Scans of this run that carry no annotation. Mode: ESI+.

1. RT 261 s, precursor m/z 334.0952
Major	105.0339 / 149.0598
Minor	106.0340 / 150.0616 / 197.0090 / 215.0241 / 267.0531

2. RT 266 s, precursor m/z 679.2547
Major	337.1045 / 365.1359 / 366.1375
Minor	338.1090 / 367.1394 / 391.0868 / 622.0318

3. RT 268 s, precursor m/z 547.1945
Major	233.0759 / 337.1055 / 338.1078
Minor	234.0837 / 285.0654 / 339.1043

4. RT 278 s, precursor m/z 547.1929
Major	233.0764 / 337.1053 / 338.1083
Minor	339.1078 / 407.0614

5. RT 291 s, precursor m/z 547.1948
Major	233.0778 / 337.1047 / 338.1089
Minor	215.0219 / 339.1182 / 399.0789 / 407.0587

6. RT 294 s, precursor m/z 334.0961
Major	105.0329 / 149.0598
Minor	106.0369 / 149.0273 / 150.0623 / 151.0647 / 197.0155 / 215.0254

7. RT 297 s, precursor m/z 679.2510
Major	337.1052 / 338.1084 / 365.1372 / 366.1387
Minor	243.0985 / 367.1418

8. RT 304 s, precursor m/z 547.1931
Major	233.0774 / 337.1048 / 338.1071
Minor	407.0571

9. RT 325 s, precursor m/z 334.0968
Major	105.0339 / 149.0596
Minor	106.0358 / 150.0643 / 179.0014 / 197.0126 / 267.0507

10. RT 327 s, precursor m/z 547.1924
Major	233.0779 / 337.1043 / 338.1081
Minor	339.1135 / 391.0831 / 399.0734 / 407.0551

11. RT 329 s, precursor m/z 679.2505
Major	337.1049 / 365.1360 / 366.1383
Minor	338.1053 / 367.1403

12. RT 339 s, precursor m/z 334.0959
Major	105.0342 / 149.0596
Minor	106.0378 / 150.0620 / 179.0016 / 197.0132 / 215.0232

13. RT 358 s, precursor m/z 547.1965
Major	233.0790 / 337.1045 / 338.1086
Minor	339.1097

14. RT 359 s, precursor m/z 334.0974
Major	105.0328 / 149.0592
Minor	106.0331 / 150.0636 / 197.0092 / 215.0218

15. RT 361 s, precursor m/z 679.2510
Major	337.1042 / 338.1071 / 365.1364 / 366.1407
Minor	367.1436

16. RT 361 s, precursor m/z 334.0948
Major	105.0341 / 149.0601 / 150.0625
Minor	106.0358 / 152.0659 / 178.9996 / 197.0117 / 212.9308 / 215.0219

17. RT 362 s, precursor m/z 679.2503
Major	337.1045 / 338.1089 / 365.1359 / 366.1405
Minor	367.1422

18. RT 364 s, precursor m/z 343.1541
Major	105.0340 / 106.0379 / 163.0741
Minor	164.0792 / 215.0178 / 267.0558

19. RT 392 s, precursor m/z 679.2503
Major	337.1046 / 338.1099 / 365.1360 / 366.1384
Minor	367.1415 / 391.0904

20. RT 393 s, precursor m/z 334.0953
Major	105.0340 / 149.0595 / 150.0615
Minor	215.0212 / 285.0636

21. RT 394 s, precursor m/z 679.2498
Major	337.1040 / 365.1360 / 366.1384
Minor	338.1082 / 339.1068 / 367.1364

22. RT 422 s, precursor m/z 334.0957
Major	105.0340 / 149.0593
Minor	150.0639 / 197.0115 / 215.0186

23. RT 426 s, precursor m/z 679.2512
Major	337.1051 / 338.1089 / 365.1358 / 366.1403
Minor	243.0998

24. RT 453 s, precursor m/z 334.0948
Major	105.0342 / 149.0598 / 215.0233
Minor	150.0630 / 179.0047 / 197.0127

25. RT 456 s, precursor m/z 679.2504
Major	337.1050 / 365.1360 / 366.1402
Minor	338.1069 / 365.0559 / 367.1411

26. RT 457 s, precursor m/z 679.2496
Major	337.1039 / 365.1355 / 366.1405
Minor	338.1075 / 367.1442

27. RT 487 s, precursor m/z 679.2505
Major	337.1041 / 338.1087 / 365.1355 / 366.1393

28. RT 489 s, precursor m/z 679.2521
Major	337.1044 / 338.1082 / 365.1372 / 366.1379
Minor	367.1436

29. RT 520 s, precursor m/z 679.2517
Major	337.1039 / 365.1358 / 366.1401
Minor	338.1087 / 367.1436

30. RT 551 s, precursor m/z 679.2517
Major	337.1039 / 365.1359 / 366.1394
Minor	338.1073 / 367.1415

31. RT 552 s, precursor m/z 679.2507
Major	337.1045 / 338.1088 / 365.1357 / 366.1393
Minor	367.1511

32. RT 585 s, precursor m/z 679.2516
Major	337.1026 / 338.1074 / 365.1358 / 366.1385
Minor	339.1115 / 367.1430

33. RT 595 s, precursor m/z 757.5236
Major	184.0733 / 337.1061 / 757.5191
Minor	755.4624

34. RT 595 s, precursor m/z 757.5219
Major	184.0702 / 337.1040 / 757.5173
Minor	365.1331 / 366.1392 / 446.2355 / 563.3802

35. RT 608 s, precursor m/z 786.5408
Major	184.0727 / 337.1037 / 365.1373 / 786.5377
Minor	185.0795 / 284.8098 / 505.3337 / 621.4181

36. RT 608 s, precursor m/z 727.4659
Major	337.1026 / 727.4681
Minor	704.4733

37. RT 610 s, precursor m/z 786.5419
Major	184.0730 / 337.1024 / 365.1381 / 786.5403
Minor	185.0718 / 284.8127 / 338.1048

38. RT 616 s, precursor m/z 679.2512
Major	337.1048 / 365.1355 / 366.1377
Minor	338.1080 / 367.1446

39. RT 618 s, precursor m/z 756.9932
Major	184.0745 / 337.1030 / 417.2492 / 733.4899 / 756.9955
Minor	87.0428 / 365.1356 / 755.4588

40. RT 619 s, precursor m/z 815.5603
Major	337.1037 / 338.1068 / 815.5600
Minor	184.0755 / 365.1431

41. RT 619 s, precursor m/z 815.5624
Major	337.1026 / 338.1061 / 815.5613
Minor	157.1019 / 184.0694 / 365.1386 / 505.3353 / 621.4258

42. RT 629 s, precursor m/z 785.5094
Major	184.0733 / 337.1042 / 785.5112
Minor	338.1060 / 365.1383 / 475.2862

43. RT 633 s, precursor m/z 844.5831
Major	337.1038 / 844.5806
Minor	157.1151 / 186.1240 / 190.9014 / 338.1045 / 365.1360 / 447.3070 / 505.3390

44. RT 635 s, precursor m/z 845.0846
Major	337.1043 / 365.1347 / 845.0840
Minor	186.1252 / 338.1071

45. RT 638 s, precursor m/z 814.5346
Major	337.1029 / 814.5314
Minor	338.1100 / 365.1368 / 534.3359 / 591.3751 / 707.4539

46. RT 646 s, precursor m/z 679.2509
Major	337.1046 / 365.1358 / 366.1402
Minor	264.2679 / 338.1078 / 367.1436

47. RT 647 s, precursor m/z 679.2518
Major	337.1042 / 338.1081 / 365.1360 / 366.1388
Minor	264.2671 / 367.1397

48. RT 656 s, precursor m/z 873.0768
Major	873.0784
Minor	337.1104 / 365.1364 / 366.1389 / 533.3295 / 765.4996 / 870.1001 / 870.5862

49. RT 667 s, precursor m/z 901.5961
Major	337.1013 / 901.5982
Minor	87.0468 / 200.1200 / 338.1115 / 475.2824 / 533.3296 / 708.4605 / 899.6195 / 899.9624

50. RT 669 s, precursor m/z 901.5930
Major	901.5946
Minor	337.1120 / 338.1083 / 365.1340 / 475.2806 / 533.3311 / 649.4189 / 899.1124 / 899.6199 / 899.9518

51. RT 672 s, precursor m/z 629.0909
Major	337.1067 / 629.0911
Minor	447.2870

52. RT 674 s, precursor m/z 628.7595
Major	628.7577
Minor	337.1025 / 365.1399 / 447.2916 / 505.3326 / 626.0429

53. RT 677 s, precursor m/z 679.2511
Major	337.1052 / 365.1358 / 366.1388
Minor	338.1066 / 367.1432

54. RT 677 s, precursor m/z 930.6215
Major	930.6160
Minor	200.1210 / 337.1034 / 365.1360 / 475.2888 / 533.3279 / 649.4047 / 707.4595 / 824.5446 / 881.5931

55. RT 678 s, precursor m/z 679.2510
Major	337.1048 / 365.1357 / 366.1391
Minor	338.1085 / 365.0649 / 367.1418

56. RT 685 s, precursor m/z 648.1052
Major	337.1043 / 338.1070
Minor	648.1043

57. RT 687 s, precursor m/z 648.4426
Major	337.1045 / 338.1075 / 648.4401

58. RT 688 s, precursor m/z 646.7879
Major	337.1041
Minor	338.1070

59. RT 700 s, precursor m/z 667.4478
Major	337.1019 / 667.4495
Minor	311.2964 / 365.1317 / 467.3114 / 475.2851 / 540.3519 / 649.4086 / 651.4354 / 651.7742

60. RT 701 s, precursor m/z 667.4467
Major	337.1047 / 667.4460
Minor	351.1213 / 365.1346 / 423.2640 / 438.2964 / 568.8787 / 651.4297 / 651.7704

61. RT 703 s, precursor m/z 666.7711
Major	337.1010 / 666.7709
Minor	365.1388 / 467.3101 / 505.3433 / 651.4421 / 652.4393

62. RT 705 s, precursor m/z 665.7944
Major	158.9624 / 337.1062 / 365.1333 / 447.2843 / 467.3105 / 475.2847 / 652.1125 / 663.4540

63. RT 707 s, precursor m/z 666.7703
Major	337.1078 / 365.1368 / 496.2671 / 496.3222 / 664.4564 / 666.7670

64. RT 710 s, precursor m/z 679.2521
Major	337.1047 / 365.1353 / 366.1396
Minor	338.1074 / 367.1435 / 495.2645 / 551.3254 / 607.3950 / 608.3973 / 663.4547

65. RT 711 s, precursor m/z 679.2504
Major	337.1047 / 338.1079 / 365.1357 / 366.1400
Minor	367.1412

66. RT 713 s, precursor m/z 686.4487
Major	686.4460
Minor	337.1136 / 365.1398 / 452.2877 / 533.3179 / 670.7825 / 671.1083 / 671.4454 / 683.4391

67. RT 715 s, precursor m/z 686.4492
Major	686.4475
Minor	87.0446 / 337.1069 / 417.2447 / 533.3235 / 670.7988 / 671.1161 / 671.4453 / 683.4400

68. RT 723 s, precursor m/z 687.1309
Major	685.4355 / 687.1361
Minor	337.1038 / 505.3424 / 621.4174

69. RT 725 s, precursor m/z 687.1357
Major	685.4394 / 687.1357
Minor	409.2697 / 622.4219

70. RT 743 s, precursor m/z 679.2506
Major	337.1037 / 365.1355 / 366.1388
Minor	338.1066 / 367.1396

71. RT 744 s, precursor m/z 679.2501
Major	337.1046 / 365.1360 / 366.1391
Minor	338.1066 / 367.1410

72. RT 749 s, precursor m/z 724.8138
Major	685.4370 / 709.4775 / 709.8114 / 724.8101
Minor	337.1013

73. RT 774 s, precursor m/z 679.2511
Major	337.1044 / 338.1081 / 365.1357 / 366.1401
Minor	367.1426

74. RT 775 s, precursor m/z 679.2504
Major	337.1043 / 338.1066 / 365.1357 / 366.1396
Minor	367.1408

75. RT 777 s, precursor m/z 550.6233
Major	337.1050 / 550.6260

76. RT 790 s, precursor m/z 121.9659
Major	62.9305 / 83.0612 / 105.0481 / 106.0631 / 107.0625

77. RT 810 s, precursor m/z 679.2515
Major	337.1056 / 365.1363 / 366.1379
Minor	149.0602 / 338.1044 / 367.1419 / 622.0314

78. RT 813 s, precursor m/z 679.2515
Major	337.1057 / 338.1094 / 365.1351 / 366.1398
Minor	367.1487 / 622.0295

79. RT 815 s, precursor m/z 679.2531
Major	337.1037 / 338.1082 / 365.1367 / 366.1375
Minor	339.1118 / 367.1423 / 622.0310

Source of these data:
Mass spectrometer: maXis
Study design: Untargeted LC-MS/MS metabolomics of commercial and homemade fermented beverages and related liquid foods (beer, wine, kombucha, spirits, kefir and others) from the Global FoodOmics project. Samples differ by product type and there is no experimental intervention.
Run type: blank
Method: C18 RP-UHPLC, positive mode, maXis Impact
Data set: GFOP - Food - Plate3 fermentedLQ
